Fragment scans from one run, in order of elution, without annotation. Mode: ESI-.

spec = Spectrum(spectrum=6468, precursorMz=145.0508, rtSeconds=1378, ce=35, ms2={64.018: 46, 65.013: 74, 77.013: 89, 91.029: 44, 104.024: 46, 118.040: 999, 145.051: 446})

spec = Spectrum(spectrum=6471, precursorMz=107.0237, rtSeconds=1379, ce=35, ms2={64.005: 48, 65.013: 999, 65.997: 84, 66.009: 51})

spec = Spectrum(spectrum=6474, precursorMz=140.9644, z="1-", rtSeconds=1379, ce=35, ms2={63.961: 59, 74.993: 999, 99.055: 48})

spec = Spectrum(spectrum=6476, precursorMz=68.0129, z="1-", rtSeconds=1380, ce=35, ms2={50.002: 339, 65.997: 31, 68.013: 999})

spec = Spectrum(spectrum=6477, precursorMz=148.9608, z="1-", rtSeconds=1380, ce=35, ms2={74.993: 583, 106.040: 54, 148.961: 999})

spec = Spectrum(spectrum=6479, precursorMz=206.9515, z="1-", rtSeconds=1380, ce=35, ms2={74.992: 10, 132.983: 70, 188.941: 6, 206.952: 999})

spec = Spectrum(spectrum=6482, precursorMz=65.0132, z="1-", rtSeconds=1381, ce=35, ms2={64.005: 23, 65.013: 999})

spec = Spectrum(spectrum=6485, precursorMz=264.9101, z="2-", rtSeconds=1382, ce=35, ms2={74.993: 83, 172.975: 75, 190.974: 75, 203.947: 130, 216.437: 123, 216.936: 198, 217.437: 61, 222.084: 80, 225.443: 151, 225.941: 352, 225.953: 61, 226.442: 105, 238.433: 78, 238.932: 447, 238.948: 111, 239.432: 144, 246.932: 64, 251.422: 112, 251.920: 297, 251.934: 62, 252.421: 88, 259.134: 52, 260.927: 124, 264.910: 115, 282.917: 75, 290.922: 999, 308.933: 548, 316.902: 197})

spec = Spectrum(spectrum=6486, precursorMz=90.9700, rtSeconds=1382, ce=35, ms2={50.002: 132, 64.018: 29, 65.013: 14, 74.989: 79, 90.970: 999})

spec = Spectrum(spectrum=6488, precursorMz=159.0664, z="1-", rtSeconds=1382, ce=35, ms2={65.013: 508, 65.997: 52, 66.008: 61, 74.993: 450, 76.990: 82, 77.013: 56, 78.918: 918, 81.045: 40, 89.013: 111, 90.009: 83, 90.970: 42, 91.029: 116, 92.024: 41, 92.966: 40, 93.052: 78, 105.045: 47, 106.040: 999, 116.024: 103, 118.040: 309, 119.048: 191, 132.019: 132, 132.056: 563, 133.039: 80, 133.051: 68, 144.043: 57, 151.038: 50, 159.067: 694})

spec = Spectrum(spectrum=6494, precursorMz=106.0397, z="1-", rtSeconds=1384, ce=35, ms2={64.018: 87, 65.013: 155, 65.997: 9, 79.029: 12, 106.040: 999})

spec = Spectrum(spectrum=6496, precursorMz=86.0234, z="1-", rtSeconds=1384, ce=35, ms2={57.992: 27, 58.029: 14, 59.013: 25, 66.882: 16, 68.013: 20, 72.956: 17, 74.874: 14, 86.023: 999})

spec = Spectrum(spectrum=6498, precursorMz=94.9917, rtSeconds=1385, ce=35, ms2={68.013: 75, 76.969: 999, 94.992: 987})

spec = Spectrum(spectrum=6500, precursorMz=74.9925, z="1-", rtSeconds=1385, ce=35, ms2={74.993: 999})

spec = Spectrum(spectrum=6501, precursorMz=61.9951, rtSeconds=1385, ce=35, ms2={60.992: 13, 61.987: 999, 61.995: 683})

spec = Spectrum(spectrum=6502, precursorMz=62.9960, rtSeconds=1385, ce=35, ms2={60.992: 6, 62.996: 999})

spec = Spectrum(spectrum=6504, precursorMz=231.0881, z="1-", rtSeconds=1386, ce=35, ms2={74.993: 80, 132.983: 74, 148.961: 119, 190.974: 999, 191.975: 46, 204.935: 40, 208.947: 44, 217.924: 69, 226.940: 50, 231.088: 59})

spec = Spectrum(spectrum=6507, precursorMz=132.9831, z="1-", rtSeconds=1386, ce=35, ms2={64.018: 7, 65.013: 25, 65.997: 5, 67.029: 7, 68.032: 6, 74.993: 82, 82.040: 9, 91.029: 32, 92.013: 5, 92.024: 11, 92.032: 6, 93.000: 15, 105.045: 6, 106.040: 33, 132.983: 999})

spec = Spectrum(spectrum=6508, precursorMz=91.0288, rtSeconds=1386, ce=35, ms2={50.002: 245, 56.044: 14, 59.966: 15, 60.892: 11, 64.011: 18, 64.018: 34, 64.072: 18, 65.013: 14, 74.990: 132, 91.029: 999})

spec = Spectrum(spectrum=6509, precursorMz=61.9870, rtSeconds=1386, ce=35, ms2={60.992: 12, 61.987: 999, 61.995: 690})

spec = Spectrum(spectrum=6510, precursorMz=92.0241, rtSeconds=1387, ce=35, ms2={50.002: 54, 65.013: 999, 92.024: 507})

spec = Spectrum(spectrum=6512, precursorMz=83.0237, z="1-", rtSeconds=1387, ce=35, ms2={65.013: 30, 65.997: 12, 68.000: 8, 83.024: 999})

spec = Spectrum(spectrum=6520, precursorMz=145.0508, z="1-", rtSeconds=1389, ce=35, ms2={64.018: 47, 65.013: 71, 77.013: 94, 104.024: 64, 118.040: 999, 145.051: 516})

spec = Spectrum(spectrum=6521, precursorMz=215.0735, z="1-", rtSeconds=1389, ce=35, ms2={65.013: 14, 65.957: 112, 65.997: 9, 66.965: 215, 74.992: 32, 92.049: 21, 93.053: 33, 106.040: 9, 132.983: 18, 133.039: 9, 138.038: 28, 139.042: 13, 142.996: 43, 144.000: 49, 144.008: 42, 147.100: 91, 148.961: 187, 149.115: 134, 158.008: 18, 159.011: 30, 171.019: 10, 172.003: 9, 174.940: 40, 188.046: 16, 188.082: 11, 188.953: 23, 192.951: 27, 215.074: 999})

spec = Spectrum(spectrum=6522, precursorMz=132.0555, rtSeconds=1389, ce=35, ms2={64.018: 77, 65.013: 177, 67.029: 614, 74.993: 109, 77.013: 59, 81.045: 173, 91.029: 999, 105.045: 305, 132.056: 844})

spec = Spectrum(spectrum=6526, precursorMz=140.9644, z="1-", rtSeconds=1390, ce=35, ms2={63.961: 62, 74.993: 999, 99.055: 49})

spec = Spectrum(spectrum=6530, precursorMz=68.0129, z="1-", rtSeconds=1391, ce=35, ms2={50.002: 278, 65.997: 32, 68.013: 999})

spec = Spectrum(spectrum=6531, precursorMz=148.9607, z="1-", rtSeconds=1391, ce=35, ms2={74.993: 539, 106.040: 55, 148.961: 999})

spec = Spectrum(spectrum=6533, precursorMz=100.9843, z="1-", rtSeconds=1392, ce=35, ms2={56.995: 347, 57.033: 207, 58.029: 999, 60.992: 171, 62.964: 85, 63.905: 81, 69.037: 82, 74.993: 417, 83.024: 190})

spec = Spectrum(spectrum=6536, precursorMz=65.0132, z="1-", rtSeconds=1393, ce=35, ms2={64.005: 24, 65.013: 999})

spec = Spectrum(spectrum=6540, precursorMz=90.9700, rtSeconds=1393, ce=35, ms2={50.002: 128, 64.018: 21, 65.013: 11, 74.990: 64, 90.970: 999})

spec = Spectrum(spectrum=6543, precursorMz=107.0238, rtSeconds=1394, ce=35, ms2={64.005: 44, 65.013: 999, 65.997: 119, 66.009: 50})

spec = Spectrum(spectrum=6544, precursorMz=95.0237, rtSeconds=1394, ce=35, ms2={68.013: 87, 76.969: 999, 95.024: 127})

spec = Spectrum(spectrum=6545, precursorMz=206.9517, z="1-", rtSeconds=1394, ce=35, ms2={74.993: 9, 132.983: 62, 188.941: 5, 206.952: 999})

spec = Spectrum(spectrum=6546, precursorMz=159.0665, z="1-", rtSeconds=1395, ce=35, ms2={65.013: 512, 65.997: 82, 66.008: 56, 67.029: 52, 74.993: 401, 76.990: 75, 77.013: 48, 78.918: 778, 89.013: 150, 90.009: 97, 91.029: 141, 92.024: 49, 93.053: 92, 105.045: 45, 106.040: 999, 116.024: 133, 117.045: 41, 118.040: 267, 119.048: 175, 132.019: 129, 132.056: 534, 133.040: 85, 133.051: 76, 140.964: 43, 144.043: 46, 159.067: 712})

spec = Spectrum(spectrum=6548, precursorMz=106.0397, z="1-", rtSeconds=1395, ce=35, ms2={64.018: 105, 65.013: 145, 79.029: 9, 106.040: 999})

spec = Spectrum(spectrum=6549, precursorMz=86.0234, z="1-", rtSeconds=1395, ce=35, ms2={57.992: 15, 58.029: 32, 59.013: 19, 68.013: 31, 75.997: 8, 86.024: 999})

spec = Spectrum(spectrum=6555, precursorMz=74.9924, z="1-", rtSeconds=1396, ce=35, ms2={74.993: 999})

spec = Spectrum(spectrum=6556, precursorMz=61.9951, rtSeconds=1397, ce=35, ms2={60.992: 12, 61.987: 999, 61.995: 707})

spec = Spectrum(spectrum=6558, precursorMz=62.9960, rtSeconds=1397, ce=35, ms2={60.992: 7, 62.996: 999})

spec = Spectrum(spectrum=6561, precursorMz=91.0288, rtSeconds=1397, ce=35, ms2={50.002: 220, 64.018: 43, 65.013: 35, 69.938: 12, 70.010: 14, 74.990: 116, 91.029: 999})

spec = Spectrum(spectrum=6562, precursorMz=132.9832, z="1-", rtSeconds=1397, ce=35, ms2={64.018: 11, 65.013: 43, 65.997: 6, 67.029: 11, 68.032: 7, 74.993: 88, 82.040: 16, 91.029: 54, 92.024: 15, 92.032: 11, 93.000: 15, 105.045: 10, 106.029: 9, 106.040: 49, 132.983: 999})

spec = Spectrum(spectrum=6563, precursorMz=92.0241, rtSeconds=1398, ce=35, ms2={50.002: 51, 65.013: 999, 92.024: 518})

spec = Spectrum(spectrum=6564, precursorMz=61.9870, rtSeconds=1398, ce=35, ms2={60.992: 11, 61.987: 999, 61.995: 723})

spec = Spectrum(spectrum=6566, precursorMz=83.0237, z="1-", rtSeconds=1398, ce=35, ms2={65.013: 31, 65.997: 6, 68.000: 16, 83.024: 999})

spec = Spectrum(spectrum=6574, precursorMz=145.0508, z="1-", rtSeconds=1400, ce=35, ms2={64.018: 44, 65.013: 107, 77.013: 123, 91.029: 49, 104.024: 74, 105.032: 50, 118.040: 999, 145.051: 499})

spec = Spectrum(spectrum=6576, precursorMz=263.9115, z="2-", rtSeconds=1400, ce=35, ms2={74.993: 152, 127.362: 81, 202.947: 257, 203.448: 98, 215.937: 514, 216.438: 164, 224.930: 132, 224.942: 999, 224.953: 174, 225.443: 363, 228.927: 219, 229.428: 114, 237.433: 140, 237.920: 185, 237.932: 879, 238.432: 422, 246.937: 193, 250.412: 337, 250.908: 494, 250.922: 842, 250.934: 108, 251.422: 249, 259.429: 359, 259.926: 729, 260.428: 145, 263.912: 322, 272.419: 162, 272.916: 319})

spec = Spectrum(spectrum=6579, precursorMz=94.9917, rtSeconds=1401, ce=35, ms2={68.013: 123, 76.969: 999, 78.918: 44, 94.992: 853})

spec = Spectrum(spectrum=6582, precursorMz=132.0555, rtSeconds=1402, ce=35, ms2={50.002: 54, 59.013: 50, 64.018: 78, 65.013: 205, 67.029: 614, 74.993: 85, 77.013: 65, 81.045: 168, 91.029: 999, 105.045: 303, 132.056: 847})

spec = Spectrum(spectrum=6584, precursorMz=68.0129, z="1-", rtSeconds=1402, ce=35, ms2={50.002: 304, 65.997: 32, 68.013: 999})

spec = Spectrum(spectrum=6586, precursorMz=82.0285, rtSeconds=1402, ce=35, ms2={55.018: 12, 64.018: 58, 65.997: 84, 66.008: 25, 82.029: 999})

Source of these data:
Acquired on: Q Exactive
Run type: blank
Method: HILIC negative mode DDA
Data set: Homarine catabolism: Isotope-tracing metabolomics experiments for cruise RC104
